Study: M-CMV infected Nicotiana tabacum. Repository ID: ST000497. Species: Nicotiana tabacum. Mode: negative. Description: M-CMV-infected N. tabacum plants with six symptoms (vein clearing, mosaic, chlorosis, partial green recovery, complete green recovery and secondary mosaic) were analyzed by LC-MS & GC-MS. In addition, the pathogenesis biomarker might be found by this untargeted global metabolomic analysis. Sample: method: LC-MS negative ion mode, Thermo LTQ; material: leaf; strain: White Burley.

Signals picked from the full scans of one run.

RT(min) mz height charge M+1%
3.17 304.1 5.8e2 - -
3.17 530.0 5.6e2 - -
3.18 511.1 3.4e3 1 27
3.18 280.0 3.2e3 - -
3.18 768.0 3.1e3 - -
3.18 278.0 3.1e3 - -
3.18 305.1 2.3e3 - -
3.18 307.0 2.3e3 - -
3.18 999.8 2.1e3 - -
3.18 756.1 2.1e3 1 48
3.18 526.1 1.5e3 - -
3.18 709.3 1.5e3 - -
3.18 939.5 1.5e3 1 57
3.18 287.4 1.4e3 - -
3.18 766.1 1.3e3 - -
3.18 750.1 1.3e3 - -
3.18 527.2 1.3e3 1 27
3.18 710.2 1.1e3 - -
3.18 805.4 1.1e3 - -
3.18 751.0 1.0e3 - -
3.18 342.0 1.0e3 - -
3.18 674.5 9.8e2 - -
3.18 426.3 9.6e2 - -
3.18 473.0 9.5e2 - -
3.18 540.8 9.4e2 - -
3.18 302.1 9.0e2 - -
3.18 672.8 8.7e2 - -
3.18 427.2 8.5e2 - -
3.18 491.4 8.2e2 - -
3.18 764.1 7.9e2 - -
3.18 723.4 7.0e2 - -
3.18 594.5 6.3e2 - -
3.18 525.1 5.5e2 - -
3.18 733.4 5.5e2 - -
3.18 584.2 5.4e2 - -
3.18 578.1 5.3e2 - -
3.18 588.1 5.1e2 - -
3.19 627.1 4.2e3 1 37
3.19 228.2 2.9e3 - -
3.19 350.3 1.6e3 - -
3.19 445.3 1.6e3 - -
3.19 418.3 1.1e3 - -
3.19 885.4 1.0e3 - -
3.19 419.4 9.9e2 - -
3.19 515.2 9.6e2 - -
3.19 424.2 7.6e2 - -
3.19 282.1 7.5e2 - -
3.19 633.1 6.6e2 - -
3.19 583.2 6.3e2 - -
3.19 707.3 6.0e2 - -
3.19 358.1 5.8e2 - -
3.19 671.5 5.6e2 - -
3.19 545.3 5.4e2 - -
3.19 821.3 5.3e2 - -
3.19 420.3 5.2e2 - -
3.19 659.1 5.1e2 - -
3.20 457.0 1.9e3 - -
3.20 250.4 1.3e3 - -
3.20 543.4 1.1e3 1 42
3.20 839.4 7.2e2 1 62
3.20 762.1 6.2e2 - -
3.20 936.0 5.8e2 - -
3.20 671.2 5.5e2 - -
3.20 317.1 5.3e2 - -
3.20 738.3 9.0e2 - -
3.20 321.3 8.8e2 - -
3.20 556.3 5.9e2 - -
3.20 722.4 5.0e2 - -
3.21 449.2 1.9e3 - -
3.21 275.2 9.2e2 - -
3.21 311.2 7.5e2 - -
3.21 313.1 6.3e2 - -
3.22 467.3 2.5e3 1 34
3.22 237.0 1.5e3 1 27
3.22 144.2 1.3e3 - -
3.22 399.1 1.2e3 1 27
3.23 983.3 1.1e3 1 59
3.23 423.4 1.0e3 - -
3.23 154.2 1.0e3 - -
3.23 96.1 8.0e2 - -
3.23 580.2 6.0e2 - -
3.23 533.4 5.0e2 - -
3.24 573.1 3.6e3 1 23
3.24 693.4 1.0e3 1 55
3.24 314.4 9.4e2 - -
3.24 981.3 5.7e2 1 51
3.24 272.3 5.6e2 - -
3.24 736.1 5.6e2 1 70
3.24 464.3 5.5e2 - -
3.24 365.2 5.2e2 - -
3.25 557.2 1.7e3 1 42
3.25 315.2 1.3e3 - -
3.25 349.0 1.2e3 - -
3.25 658.2 9.8e2 - -
3.25 581.0 8.2e2 - -
3.25 595.2 8.1e2 1 53
3.26 413.2 3.6e3 1 28
3.26 111.1 1.3e3 - -
3.26 815.2 8.2e2 1 77
3.26 450.2 7.7e2 - -
3.26 364.3 5.7e2 - -
3.26 451.3 3.2e3 1 31
3.26 871.4 2.2e3 1 52
3.26 373.2 1.1e3 - -
3.26 585.7 7.8e2 - -
3.26 819.4 6.9e2 1 62
3.26 488.4 5.5e2 - -
3.26 688.3 5.3e2 - -
3.26 477.2 5.0e2 - -
3.27 670.2 2.1e3 1 49
3.27 502.1 2.0e3 1 36
3.27 85.1 9.7e2 - -
3.27 706.3 5.8e2 - -
3.27 501.4 5.7e2 - -
3.28 206.9 1.8e3 - -
3.28 907.1 1.1e3 1 70
3.28 579.2 7.9e2 - -
3.28 342.3 7.3e2 - -
3.28 576.3 6.7e2 - -
3.28 855.3 6.0e2 - -
3.28 280.4 5.2e2 - -
3.28 266.4 5.0e2 - -
3.29 578.1 7.6e2 - -
3.29 500.4 5.8e2 - -
3.29 478.7 4.8e2 - -
3.30 353.1 2.2e3 1 28
3.30 190.2 5.9e2 - -
3.30 524.4 5.8e2 - -
3.30 586.1 5.5e2 1 48
3.30 563.2 5.1e2 - -
3.31 475.3 4.3e3 1 33
3.31 160.3 1.2e3 - -
3.31 425.3 8.5e2 - -
3.31 339.1 6.8e2 - -
3.31 620.2 4.8e2 - -
3.32 521.1 3.6e3 1 23
3.32 518.8 3.3e3 1 32
3.32 429.2 1.6e3 1 28
3.32 317.3 1.1e3 - -
3.32 455.3 1.0e3 - -
3.32 490.6 5.7e2 - -
3.32 457.4 5.3e2 - -
3.32 740.4 5.1e2 - -
3.32 411.3 4.9e2 - -
3.32 681.1 1.3e3 - -
3.32 540.3 1.2e3 1 39
3.32 333.2 9.1e2 - -
3.32 421.3 9.0e2 - -
3.32 272.9 6.9e2 - -
3.32 444.3 5.9e2 - -
3.32 859.4 5.3e2 - -
3.32 860.3 4.9e2 - -
3.33 401.2 1.0e3 - -
3.33 820.6 6.7e2 - -
3.33 379.2 6.0e2 - -
3.33 704.4 5.2e2 - -
3.34 88.1 1.8e3 - -
3.34 298.3 5.0e2 - -
3.35 415.2 3.7e3 1 20
3.35 700.3 9.6e2 1 48
3.35 578.4 8.3e2 - -
3.35 809.2 5.5e2 - -
3.36 465.1 2.2e3 1 31
3.36 698.5 1.4e3 - -
3.36 577.4 1.3e3 - -
3.36 331.2 1.0e3 - -
3.36 480.2 5.7e2 - -
3.36 325.2 5.3e2 - -
3.37 206.3 1.3e3 - -
3.37 441.4 1.2e3 1 42
3.37 208.1 1.2e3 - -
3.37 264.4 1.0e3 - -
3.37 938.2 7.9e2 1 48
3.37 997.4 5.9e2 1 57
3.37 743.5 5.2e2 - -
3.38 521.0 2.1e3 - -
3.38 851.3 1.5e3 1 42
3.38 285.2 8.9e2 - -
3.38 559.4 7.3e2 - -
3.38 334.4 5.5e2 - -
3.38 431.2 2.3e3 1 29
3.38 447.3 1.0e3 1 38
3.38 385.3 9.2e2 - -
3.38 359.1 7.9e2 - -
3.38 386.4 6.1e2 - -
3.38 606.5 5.6e2 - -
3.38 513.2 5.2e2 - -
3.39 953.3 1.3e3 1 70
3.39 593.2 6.7e2 - -
3.40 685.3 2.4e3 - -
3.40 686.3 2.2e3 1 45
3.40 439.3 1.7e3 1 34
3.40 223.0 1.6e3 - -
3.40 178.2 1.1e3 - -
3.40 371.2 1.0e3 - -
3.40 825.4 5.6e2 - -
3.40 594.1 4.9e2 - -
3.41 381.2 1.6e3 - -
3.41 475.4 7.4e2 - -
3.41 540.2 6.8e2 1 52
3.41 566.2 6.6e2 - -
3.41 414.3 6.1e2 - -
3.41 224.1 5.2e2 - -
3.42 883.3 1.7e3 - -
3.42 885.3 7.7e2 - -
3.42 272.5 7.2e2 - -
3.43 979.1 4.0e3 1 47
3.43 819.3 3.2e3 1 43
3.43 488.4 3.0e3 - -
3.43 474.3 1.4e3 - -
3.43 258.9 7.8e2 - -
3.43 818.6 7.2e2 - -
3.43 684.5 7.1e2 - -
3.43 282.3 6.5e2 - -
3.43 422.3 5.2e2 - -
3.43 254.5 2.3e3 - -
3.43 921.0 9.0e2 1 51
3.43 236.4 9.0e2 - -
3.43 220.3 8.6e2 - -
3.43 280.6 7.4e2 - -
3.43 586.6 5.4e2 - -
3.44 243.0 4.3e3 - -
3.44 245.0 4.1e3 - -
3.44 90.2 3.5e3 - -
3.44 532.8 1.4e3 1 33
3.44 532.3 9.2e2 - -
3.44 619.1 9.0e2 - -
3.44 569.3 4.9e2 - -
3.45 343.2 2.4e3 - -
3.45 491.3 1.5e3 - -
3.45 453.4 9.9e2 - -
3.45 489.4 9.0e2 - -
3.45 578.9 7.4e2 - -
3.45 517.2 6.9e2 - -
3.45 204.2 4.8e2 - -
3.46 539.0 3.4e3 1 37
3.46 477.1 2.8e3 1 28
3.46 457.0 1.9e3 - -
3.46 913.2 1.4e3 - -
3.46 493.2 1.3e3 - -
3.46 307.2 1.1e3 - -
3.46 853.4 9.1e2 - -
3.46 555.4 5.6e2 - -
3.46 815.4 4.9e2 - -
3.47 775.3 2.9e3 1 40
3.47 709.4 2.3e3 - -
3.47 249.1 2.0e3 - -
3.47 402.2 1.8e3 1 35
3.47 404.1 1.8e3 - -
3.47 369.2 1.3e3 - -
3.47 560.8 8.6e2 - -
3.47 698.2 6.9e2 1 49
3.47 303.2 5.5e2 - -
3.47 192.2 5.5e2 - -
3.47 406.1 5.4e2 - -
3.47 537.4 5.4e2 - -
3.47 599.2 5.1e2 - -
3.47 409.2 4.9e2 - -
3.48 252.1 1.9e3 - -
3.48 387.2 1.7e3 1 26
3.48 417.4 1.7e3 - -
3.48 803.4 1.6e3 1 48
3.48 401.4 1.2e3 - -
3.48 385.1 1.1e3 - -
3.48 416.7 6.3e2 - -
3.48 700.4 6.3e2 - -
3.48 585.0 6.2e2 - -
3.48 426.2 6.0e2 - -
3.48 360.3 5.8e2 - -
3.48 515.6 5.4e2 - -
3.49 142.1 4.3e3 - -
3.49 455.3 2.9e3 - -
3.49 502.0 1.7e3 - -
3.49 353.2 1.5e3 1 34
3.49 514.4 7.1e2 - -
3.49 563.2 5.6e2 - -
3.49 608.7 5.3e2 - -
3.49 576.6 5.0e2 - -
3.49 519.2 3.0e3 1 37
3.49 577.5 1.2e3 1 50
3.49 710.4 1.0e3 - -
3.49 447.3 7.3e2 - -
3.49 661.4 6.6e2 - -
3.49 467.2 5.4e2 - -
3.49 176.1 5.0e2 - -
3.50 355.1 1.4e3 - -
3.50 381.3 1.3e3 1 33
3.50 337.2 5.2e2 - -
3.50 571.2 5.2e2 - -
3.51 601.1 2.8e3 1 36
3.51 600.3 8.7e2 - -
3.51 305.2 5.6e2 - -
3.51 278.4 4.8e2 - -
3.51 287.2 4.8e2 - -
3.52 684.3 3.5e3 1 41
3.52 549.3 3.3e3 1 31
3.52 486.3 3.2e3 1 34
3.52 612.1 1.3e3 1 46
3.52 625.3 6.9e2 - -
3.52 473.1 5.7e2 - -
3.52 506.5 5.0e2 - -
3.53 206.5 1.7e3 - -
3.53 647.1 9.2e2 - -
3.53 505.3 9.0e2 - -
3.53 457.1 7.0e2 - -
3.53 378.4 5.4e2 - -
3.53 446.4 5.0e2 - -
3.53 621.2 4.8e2 - -
3.54 154.1 1.5e3 - -
3.54 272.4 6.9e2 - -
3.54 442.4 6.3e2 - -
3.54 644.8 5.3e2 - -
3.54 144.2 3.3e3 - -
3.54 449.2 3.2e3 - -
3.54 607.7 6.7e2 - -
3.54 330.3 6.7e2 - -
3.54 275.0 5.2e2 - -
3.55 884.3 3.7e3 1 42
3.55 195.1 3.0e3 1 15
3.55 578.0 7.1e2 - -
3.55 641.7 5.3e2 - -
3.56 241.1 1.6e3 - -
3.56 478.6 5.8e2 - -
3.57 369.1 1.9e3 - -
3.57 250.3 1.8e3 - -
3.57 731.3 6.5e2 1 66
3.57 509.4 6.2e2 - -
3.57 650.6 6.2e2 1 55
3.57 379.1 5.7e2 - -
3.57 670.2 5.2e2 - -
3.57 777.4 5.2e2 - -
3.57 715.3 5.1e2 - -
3.57 440.2 5.1e2 - -
3.57 595.3 4.9e2 - -
3.58 169.1 3.0e3 - -
3.58 821.4 1.7e3 - -
3.58 696.4 1.7e3 1 43
3.58 573.4 1.4e3 1 51
3.58 341.2 1.2e3 - -
3.58 286.1 1.1e3 - -
3.58 435.3 7.5e2 - -
3.58 659.2 5.0e2 - -
3.59 189.1 1.6e3 - -
3.59 522.4 1.5e3 1 40
3.59 507.4 1.4e3 1 42
3.59 430.3 6.4e2 - -
3.59 539.0 6.4e2 - -
3.59 981.2 5.4e2 - -
3.60 519.1 1.8e3 - -
3.60 299.3 1.8e3 - -
3.60 206.2 7.4e2 - -
3.60 282.3 5.2e2 - -
3.60 623.3 5.0e2 - -
3.60 239.0 3.0e3 1 21
3.60 652.1 1.4e3 - -
3.60 422.2 9.4e2 1 40
3.60 469.3 9.2e2 - -
3.60 985.4 8.4e2 - -
3.60 313.1 5.2e2 - -
3.61 535.2 3.2e3 1 37
3.61 803.3 2.2e3 - -
3.61 451.3 1.6e3 1 24
3.61 373.2 1.2e3 1 35
3.61 833.3 9.7e2 1 72
3.61 436.2 8.4e2 - -
3.61 565.2 7.3e2 - -
3.61 380.7 6.7e2 - -
3.61 399.2 4.9e2 - -
3.62 811.4 8.0e2 - -
3.62 657.3 5.6e2 - -
3.62 850.6 5.4e2 - -
3.62 566.2 4.9e2 - -
3.63 579.2 1.2e3 1 48
3.63 236.2 6.8e2 - -
3.63 394.3 6.0e2 - -
3.63 614.9 5.8e2 - -
3.63 684.7 5.7e2 - -
3.63 575.3 5.1e2 - -
3.63 478.3 5.0e2 - -
3.64 215.2 2.3e3 - -
3.64 520.0 2.1e3 1 29
3.64 457.1 1.7e3 1 42
3.64 642.1 1.4e3 1 46
3.64 456.3 1.2e3 - -
3.64 479.2 1.1e3 - -
3.64 379.3 1.1e3 - -
3.64 315.2 1.0e3 - -
3.64 459.1 7.7e2 - -
3.64 867.4 5.9e2 - -
3.65 331.2 1.6e3 1 19
3.65 461.3 1.3e3 1 42
3.65 541.1 1.2e3 - -
3.65 865.3 1.1e3 - -
3.65 393.3 1.1e3 - -
3.65 495.2 1.0e3 - -
3.65 230.1 8.0e2 - -
3.65 557.2 7.8e2 - -
3.65 443.3 7.1e2 - -
3.65 427.2 6.1e2 - -
3.65 787.5 5.5e2 - -
